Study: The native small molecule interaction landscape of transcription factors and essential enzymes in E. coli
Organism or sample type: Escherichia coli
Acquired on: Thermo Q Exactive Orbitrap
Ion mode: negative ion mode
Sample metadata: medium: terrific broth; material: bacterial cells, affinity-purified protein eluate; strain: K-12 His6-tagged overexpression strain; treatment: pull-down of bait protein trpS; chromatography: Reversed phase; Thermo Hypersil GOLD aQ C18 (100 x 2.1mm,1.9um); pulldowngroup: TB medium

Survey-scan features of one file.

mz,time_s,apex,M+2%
144.073,377,1.9e4,-
256.846,378,6.2e4,-
399.762,378,2.6e4,-
261.222,378,2.5e4,-
316.778,378,2.3e4,-
311.186,378,2.0e4,-
236.979,379,1.0e5,-
270.904,379,5.1e4,-
400.762,379,5.0e4,-
179.034,379,2.4e4,-
172.974,379,2.0e4,-
224.027,379,2.0e4,-
397.762,381,3.4e4,-
307.154,381,2.9e4,-
195.029,381,1.6e4,-
294.982,382,5.8e4,-
255.196,383,6.3e4,-
338.795,383,4.6e4,-
230.985,384,1.0e5,-
334.797,384,4.5e4,-
369.300,384,3.9e4,-
285.207,384,3.3e4,-
249.149,384,2.7e4,-
357.228,384,2.3e4,-
257.066,384,2.1e4,-
269.077,384,2.1e4,-
415.233,384,1.8e4,-
125.899,386,9.4e4,-
398.761,386,3.5e4,-
339.796,386,3.3e4,-
110.023,386,2.5e4,-
262.852,386,2.5e4,-
127.002,386,2.2e4,-
337.796,387,4.6e4,-
146.992,387,3.4e4,-
336.795,387,2.8e4,-
177.094,387,2.8e4,-
197.902,387,2.6e4,-
157.013,387,2.5e4,-
342.798,387,2.5e4,-
491.286,387,2.1e4,-
253.082,387,2.0e4,-
350.860,388,9.8e4,-
241.976,388,7.4e4,-
218.104,388,6.6e4,-
274.880,388,6.4e4,-
209.154,388,4.1e4,-
270.888,388,3.8e4,-
300.018,388,3.3e4,-
221.117,388,2.8e4,-
150.956,388,2.5e4,-
195.138,388,2.4e4,-
318.848,388,2.3e4,-
329.124,388,2.3e4,-
311.186,388,2.1e4,-
316.847,388,1.9e4,-
236.105,389,1.1e5,-
221.154,389,8.5e4,-
393.101,389,4.3e4,-
225.149,389,3.9e4,-
176.894,389,2.8e4,-
394.764,389,2.6e4,-
144.054,389,2.2e4,-
315.181,389,2.1e4,-
210.040,389,1.9e4,-
260.852,389,1.8e4,-
295.155,391,4.5e4,-
341.197,391,2.5e4,-
194.988,391,2.3e4,-
340.795,392,6.7e4,-
186.040,392,2.8e4,-
214.071,392,2.7e4,-
152.985,392,2.5e4,-
243.872,392,2.3e4,-
147.083,393,6.6e4,-
341.233,393,5.2e4,-
241.870,393,5.1e4,-
151.987,393,3.6e4,-
165.058,393,2.2e4,-
271.191,393,2.1e4,-
262.976,394,1.0e5,-
241.180,394,4.3e4,-
163.087,394,3.3e4,-
172.105,394,2.6e4,-
234.157,394,2.2e4,-
121.031,394,1.9e4,-
344.979,396,9.5e4,-
280.983,396,7.9e4,-
397.186,396,3.0e4,-
122.032,396,2.3e4,-
250.144,397,9.4e4,-
241.038,397,7.8e4,-
411.348,397,5.0e4,-
153.018,397,2.5e4,-
146.045,397,2.4e4,-
195.065,397,2.0e4,-
235.871,398,3.1e4,-
162.018,398,2.3e4,-
355.204,399,1.1e5,-
301.038,399,3.7e4,-
311.223,399,3.6e4,-
133.068,399,2.5e4,-
247.118,399,2.2e4,-
387.192,401,3.2e4,-
197.154,402,5.3e4,-
214.180,402,4.4e4,-
325.238,402,3.7e4,-
209.081,402,2.6e4,-
463.291,402,2.3e4,-
315.254,403,4.8e4,-
261.222,403,2.1e4,-
399.275,404,4.5e4,-
133.066,404,2.7e4,-
211.170,404,2.5e4,-
195.029,404,2.2e4,-
315.108,404,2.2e4,-
128.070,404,2.2e4,-
394.975,406,4.6e4,-
316.779,406,2.6e4,-
383.280,408,6.4e4,-
270.215,408,3.2e4,-
242.867,408,2.5e4,-
349.186,408,2.3e4,-
132.899,409,1.0e5,-
431.219,409,1.0e5,-
327.254,409,6.0e4,-
167.850,409,5.8e4,-
453.394,409,5.1e4,-
380.032,409,4.0e4,-
191.110,409,3.9e4,-
242.066,409,3.7e4,-
248.080,409,3.6e4,-
227.985,409,2.9e4,-
261.819,409,2.9e4,-
139.002,409,2.7e4,-
152.070,409,2.0e4,-
118.931,411,9.7e4,-
177.039,411,7.5e4,-
235.097,411,3.2e4,-
284.974,411,2.8e4,-
144.110,411,2.1e4,-
194.071,412,7.0e4,-
158.081,412,3.2e4,-
242.220,412,2.7e4,-
179.055,413,1.1e5,-
161.099,413,7.1e4,-
201.040,413,3.4e4,-
475.245,414,8.5e4,-
387.311,414,3.4e4,-
173.099,414,3.0e4,-
260.818,416,4.6e4,-
157.032,416,3.1e4,-
179.034,416,2.8e4,-
118.040,416,2.5e4,-
225.149,416,2.3e4,-
212.165,417,4.5e4,-
149.951,417,3.3e4,-
257.066,417,3.2e4,-
123.080,417,2.9e4,-
317.037,417,2.8e4,-
283.228,417,2.5e4,-
367.285,418,7.0e4,-
225.185,418,5.1e4,-
244.997,418,4.7e4,-
385.296,418,4.0e4,-
243.196,418,3.5e4,-
315.108,418,2.9e4,-
137.096,418,2.2e4,-
281.143,419,1.1e5,-
277.181,419,4.7e4,-
293.124,419,4.1e4,-
166.993,419,3.9e4,-
256.819,419,3.6e4,-
297.170,419,2.5e4,-
180.066,419,2.4e4,-
140.985,421,3.0e4,-
389.181,421,2.8e4,-
249.149,422,5.3e4,-
339.145,422,2.4e4,-
369.192,423,3.1e4,-
295.228,423,2.9e4,-
264.821,423,2.6e4,-
425.327,424,5.4e4,-
169.848,426,6.8e4,-
262.818,426,6.1e4,-
259.819,426,4.2e4,-
172.060,426,4.1e4,-
218.852,426,3.7e4,-
232.924,426,3.4e4,-
143.914,426,3.3e4,-
229.127,426,3.0e4,-
373.045,426,3.0e4,-
194.988,426,2.9e4,-
114.055,426,2.7e4,-
269.176,426,2.6e4,-
110.023,426,2.5e4,-
187.079,427,8.9e4,-
369.301,427,7.6e4,-
243.087,427,6.9e4,-
283.137,427,6.5e4,-
279.127,427,6.3e4,-
151.057,427,5.9e4,-
212.834,427,5.7e4,-
205.126,427,4.4e4,-
132.867,427,4.3e4,-
244.118,427,3.8e4,-
239.201,427,3.8e4,-
303.018,427,3.8e4,-
372.808,427,3.7e4,-
454.051,427,3.3e4,-
311.113,427,3.3e4,-
261.098,427,3.3e4,-
167.033,427,3.0e4,-
211.060,427,2.8e4,-
371.316,428,6.9e4,-
343.230,428,5.0e4,-
307.140,428,3.8e4,-
303.108,428,3.3e4,-
209.154,428,3.1e4,-
216.830,428,2.9e4,-
285.171,428,2.7e4,-
132.922,428,2.5e4,-
214.832,429,6.7e4,-
187.115,429,3.8e4,-
234.157,429,3.4e4,-
157.032,429,3.1e4,-
161.035,429,3.0e4,-
139.002,429,2.9e4,-
355.140,429,2.8e4,-
153.018,429,2.5e4,-
205.071,430,4.7e4,-
298.247,430,4.2e4,-
158.045,430,4.0e4,-
317.070,430,3.8e4,-
156.011,430,3.5e4,-
297.134,432,4.2e4,-
182.081,432,4.2e4,-
357.174,432,3.9e4,-
353.306,432,3.8e4,-
365.233,433,8.4e4,-
175.115,433,5.7e4,-
199.115,433,5.4e4,-
219.142,434,4.5e4,-
169.122,434,3.9e4,-
466.247,435,1.2e5,-
445.258,435,1.1e5,-
349.130,435,1.0e5,-
405.065,435,6.1e4,-
397.078,435,5.5e4,-
162.055,435,5.4e4,-
167.037,435,4.9e4,-
701.415,435,4.7e4,-
305.140,436,1.1e5,-
673.419,436,9.4e4,-
409.331,436,4.5e4,-
362.744,436,4.0e4,-
130.058,436,2.5e4,-
245.030,438,6.7e4,-
173.099,438,4.2e4,-
297.047,438,4.0e4,-
401.181,438,2.9e4,-
453.285,439,1.2e5,-
316.779,439,5.3e4,-
193.086,439,3.7e4,-
227.004,439,3.3e4,-
125.096,439,3.3e4,-
323.169,440,9.4e4,-
175.075,440,7.9e4,-
295.830,440,3.5e4,-
467.373,441,6.7e4,-
231.123,441,2.7e4,-
541.338,442,1.2e5,-
411.093,444,6.8e4,-
367.285,444,2.9e4,-
218.852,444,2.8e4,-
315.058,445,4.3e4,-
225.149,445,3.9e4,-
411.347,446,6.7e4,-
243.018,446,5.5e4,-
385.186,446,4.5e4,-
231.050,446,4.3e4,-
169.122,446,4.2e4,-
135.080,446,4.0e4,-
454.051,446,3.2e4,-
195.905,447,1.2e5,-
174.954,447,4.3e4,-
408.206,447,4.2e4,-
165.055,447,4.1e4,-
399.202,447,3.9e4,-
299.186,447,3.4e4,-
385.223,447,3.3e4,-
180.066,447,3.3e4,-
375.024,448,5.9e4,-
149.096,448,5.3e4,-
171.084,448,5.3e4,-
183.138,448,3.8e4,-
145.013,448,3.6e4,-
392.236,448,3.6e4,-
201.131,448,3.2e4,-
192.910,450,4.4e4,-
373.045,450,4.1e4,-
209.081,450,3.1e4,-
223.133,451,6.4e4,-
169.016,451,5.4e4,-
189.131,451,4.3e4,-
270.812,451,3.5e4,-
203.146,451,3.1e4,-
194.988,451,3.1e4,-
136.006,452,9.9e4,-
137.891,452,8.2e4,-
409.166,452,7.4e4,-
468.243,452,7.0e4,-
337.184,452,7.0e4,-
499.149,452,6.8e4,-
247.118,452,3.9e4,-
339.182,452,3.2e4,-
399.990,453,9.1e4,-
708.454,453,7.7e4,-
733.454,453,5.5e4,-
297.279,454,5.9e4,-
181.035,454,5.5e4,-
133.065,456,1.1e5,-
164.060,456,6.0e4,-
451.379,456,5.7e4,-
174.954,457,4.8e4,-
173.117,457,3.1e4,-
383.171,458,4.1e4,-
399.202,458,3.9e4,-
387.166,458,3.8e4,-
237.113,458,3.5e4,-
470.261,459,1.1e5,-
127.896,459,8.2e4,-
439.125,459,6.7e4,-
149.955,459,5.0e4,-
297.046,459,3.8e4,-
401.182,459,3.6e4,-
123.080,459,3.5e4,-
439.379,460,1.2e5,-
311.223,460,4.5e4,-
313.238,462,6.6e4,-
226.072,462,5.2e4,-
319.140,462,4.2e4,-
247.173,463,3.8e4,-
459.202,464,5.3e4,-
509.420,464,5.2e4,-
170.118,464,4.2e4,-
335.171,465,1.0e5,-
219.087,465,8.1e4,-
293.124,465,5.1e4,-
471.261,465,4.8e4,-
297.170,465,4.8e4,-
385.223,465,3.9e4,-
367.231,465,3.6e4,-
165.018,466,1.1e5,-
252.058,466,6.4e4,-
167.033,466,4.2e4,-
136.039,466,3.7e4,-
255.160,466,3.1e4,-
387.166,469,4.7e4,-
418.252,469,4.6e4,-
417.212,469,4.5e4,-
311.974,469,3.8e4,-
271.154,469,3.3e4,-
353.215,470,1.2e5,-
125.899,470,1.1e5,-
364.270,470,1.0e5,-
435.260,470,7.5e4,-
230.945,470,6.2e4,-
170.045,470,5.4e4,-
498.256,470,5.0e4,-
375.166,470,4.7e4,-
136.990,470,4.1e4,-
257.066,471,5.3e4,-
201.039,471,5.0e4,-
172.060,471,4.7e4,-
163.039,471,4.1e4,-
240.058,472,8.1e4,-
167.037,472,6.2e4,-
224.027,472,5.7e4,-
130.086,472,4.9e4,-
339.181,472,4.5e4,-
393.212,472,3.8e4,-
315.075,474,1.2e5,-
247.009,474,7.7e4,-
305.124,474,5.4e4,-
138.018,474,4.2e4,-
327.108,474,3.8e4,-
405.213,475,5.3e4,-
216.087,475,5.2e4,-
265.034,475,4.6e4,-
341.123,475,4.6e4,-
232.090,475,4.3e4,-
449.043,475,3.7e4,-
125.899,476,1.1e5,-
226.071,476,6.1e4,-
247.082,476,5.6e4,-
261.098,476,5.4e4,-
399.238,476,5.1e4,-
261.189,476,4.8e4,-
180.066,476,4.1e4,-
